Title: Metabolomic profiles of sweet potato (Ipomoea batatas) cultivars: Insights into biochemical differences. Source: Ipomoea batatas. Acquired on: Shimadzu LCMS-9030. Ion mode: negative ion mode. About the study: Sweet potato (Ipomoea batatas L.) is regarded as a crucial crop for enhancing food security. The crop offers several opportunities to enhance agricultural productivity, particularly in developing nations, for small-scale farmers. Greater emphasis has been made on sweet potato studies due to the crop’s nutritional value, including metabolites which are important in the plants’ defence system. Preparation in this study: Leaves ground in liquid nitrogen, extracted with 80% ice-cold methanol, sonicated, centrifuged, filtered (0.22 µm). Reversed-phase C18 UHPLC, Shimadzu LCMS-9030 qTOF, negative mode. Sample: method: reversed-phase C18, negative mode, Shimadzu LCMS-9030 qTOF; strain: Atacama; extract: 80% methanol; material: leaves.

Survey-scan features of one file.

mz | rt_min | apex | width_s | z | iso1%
772.1817 | 3.75 | 1.9e3 | 2 | - | -
269.0819 | 3.75 | 1.6e3 | 4 | - | -
519.1179 | 3.75 | 1.4e3 | 1 | - | -
753.1682 | 3.75 | 1.3e3 | 4 | - | -
675.1370 | 3.75 | 1.3e3 | 4 | - | -
357.2141 | 3.75 | 1.3e3 | 3 | - | -
365.0911 | 3.75 | 1.2e3 | 4 | - | -
453.0596 | 3.75 | 1.2e3 | 2 | - | -
357.0622 | 3.75 | 2.2e3 | 2 | - | -
439.0441 | 3.75 | 2.0e3 | 2 | - | -
827.1558 | 3.75 | 2.0e3 | 2 | 1 | 54
609.1445 | 3.75 | 1.9e3 | 2 | - | -
521.0990 | 3.75 | 1.8e3 | 3 | - | -
690.1515 | 3.75 | 1.8e3 | 6 | - | -
715.1304 | 3.75 | 1.7e3 | 3 | - | -
927.2226 | 3.75 | 1.6e3 | 5 | 1 | 79
455.0321 | 3.75 | 1.6e3 | 3 | - | -
866.1897 | 3.75 | 1.5e3 | 3 | - | -
797.1914 | 3.75 | 1.5e3 | 2 | - | -
661.1614 | 3.75 | 1.3e3 | 2 | - | -
603.1277 | 3.75 | 1.1e3 | 3 | - | -
722.1527 | 3.75 | 1.1e3 | 2 | - | -
604.1300 | 3.75 | 1.1e3 | 3 | - | -
547.1130 | 3.76 | 4.4e3 | 2 | - | -
427.1827 | 3.76 | 4.2e3 | 3 | 1 | 19
363.0758 | 3.76 | 2.9e3 | 3 | - | -
573.0570 | 3.76 | 2.4e3 | 4 | 1 | 27
583.1513 | 3.76 | 1.6e3 | 2 | - | -
757.1688 | 3.76 | 1.3e3 | 4 | - | -
767.1988 | 3.76 | 1.3e3 | 3 | - | -
755.1874 | 3.76 | 2.0e3 | 3 | 1 | 48
346.0705 | 3.76 | 1.6e3 | 2 | - | -
799.2109 | 3.76 | 1.3e3 | 5 | - | -
808.2078 | 3.76 | 1.2e3 | 2 | 1 | 78
956.2473 | 3.76 | 1.2e3 | 3 | - | -
857.2191 | 3.77 | 3.2e3 | 3 | 1 | 55
741.2072 | 3.77 | 2.4e3 | 3 | 1 | 55
979.2165 | 3.77 | 1.8e3 | 1 | - | -
985.2115 | 3.77 | 1.7e3 | 3 | 1 | 50
633.0572 | 3.77 | 1.6e3 | 3 | - | -
853.2195 | 3.77 | 1.4e3 | 5 | 1 | 62
819.2201 | 3.77 | 1.1e3 | 4 | - | -
881.1811 | 3.77 | 2.3e3 | 3 | 1 | 54
766.1994 | 3.77 | 1.2e3 | 3 | - | -
883.2300 | 3.77 | 3.9e3 | 3 | 1 | 46
763.2093 | 3.77 | 3.0e3 | 2 | 1 | 39
955.2486 | 3.77 | 1.9e3 | 3 | - | -
357.1196 | 3.77 | 1.3e3 | 3 | - | -
905.2189 | 3.77 | 1.1e3 | 2 | - | -
517.5944 | 3.78 | 2.3e3 | 14 | - | -
518.6116 | 3.78 | 1.5e3 | 4 | - | -
511.0908 | 3.78 | 1.1e3 | 6 | - | -
517.2352 | 3.78 | 1.8e3 | 3 | - | -
615.0949 | 3.78 | 1.4e3 | 11 | - | -
512.9893 | 3.78 | 1.3e3 | 2 | - | -
822.2349 | 3.78 | 1.2e3 | 2 | - | -
517.2973 | 3.78 | 1.2e3 | 12 | - | -
781.1392 | 3.79 | 1.5e3 | 3 | 2 | 73
512.8119 | 3.79 | 1.1e3 | 2 | - | -
516.5025 | 3.79 | 2.8e3 | 12 | - | -
335.0776 | 3.79 | 2.0e3 | 5 | - | -
822.1118 | 3.79 | 1.5e3 | 5 | 1 | 64
512.7455 | 3.79 | 1.4e3 | 2 | - | -
519.6606 | 3.79 | 1.0e3 | 3 | - | -
515.5380 | 3.80 | 4.4e3 | 2 | - | -
516.3141 | 3.80 | 2.4e3 | 3 | - | -
411.1335 | 3.80 | 2.2e3 | 9 | - | -
927.2593 | 3.80 | 2.1e3 | 6 | - | -
516.4207 | 3.80 | 1.7e3 | 4 | - | -
512.7220 | 3.80 | 1.3e3 | 1 | - | -
516.4452 | 3.80 | 1.1e3 | 2 | - | -
515.5148 | 3.80 | 3.6e3 | 6 | - | -
746.0997 | 3.80 | 1.0e3 | 5 | - | -
257.0566 | 3.80 | 4.0e3 | 10 | 2 | 33
615.0458 | 3.80 | 2.9e3 | 6 | - | -
516.8738 | 3.80 | 1.5e3 | 12 | - | -
614.0954 | 3.81 | 4.3e3 | 10 | - | -
297.0654 | 3.81 | 3.0e3 | 5 | - | -
515.4623 | 3.81 | 1.4e3 | 4 | - | -
821.1081 | 3.81 | 3.9e3 | 4 | - | -
514.9685 | 3.82 | 3.0e3 | 2 | - | -
629.0506 | 3.82 | 3.6e3 | 9 | - | -
178.9958 | 3.82 | 1.7e3 | 7 | - | -
512.8186 | 3.82 | 1.3e3 | 2 | - | -
805.2027 | 3.82 | 2.3e3 | 4 | 1 | 49
512.8668 | 3.82 | 1.2e3 | 1 | - | -
958.2537 | 3.83 | 3.5e3 | 6 | - | -
913.1164 | 3.83 | 2.7e3 | 3 | - | -
739.0635 | 3.83 | 2.7e3 | 4 | 1 | 41
983.2872 | 3.83 | 1.5e3 | 6 | 1 | 60
511.1357 | 3.83 | 3.0e3 | 11 | - | -
898.2191 | 3.83 | 1.6e3 | 3 | - | -
857.2058 | 3.83 | 1.3e3 | 5 | - | -
616.0483 | 3.83 | 1.2e3 | 6 | - | -
919.1037 | 3.83 | 1.0e3 | 5 | 1 | 57
884.1456 | 3.83 | 1.0e3 | 4 | - | -
701.1348 | 3.83 | 1.0e3 | 3 | - | -
959.2555 | 3.84 | 1.5e3 | 6 | - | -
191.0160 | 3.84 | 1.5e3 | 5 | - | -
904.2063 | 3.84 | 1.0e3 | 2 | 1 | 66
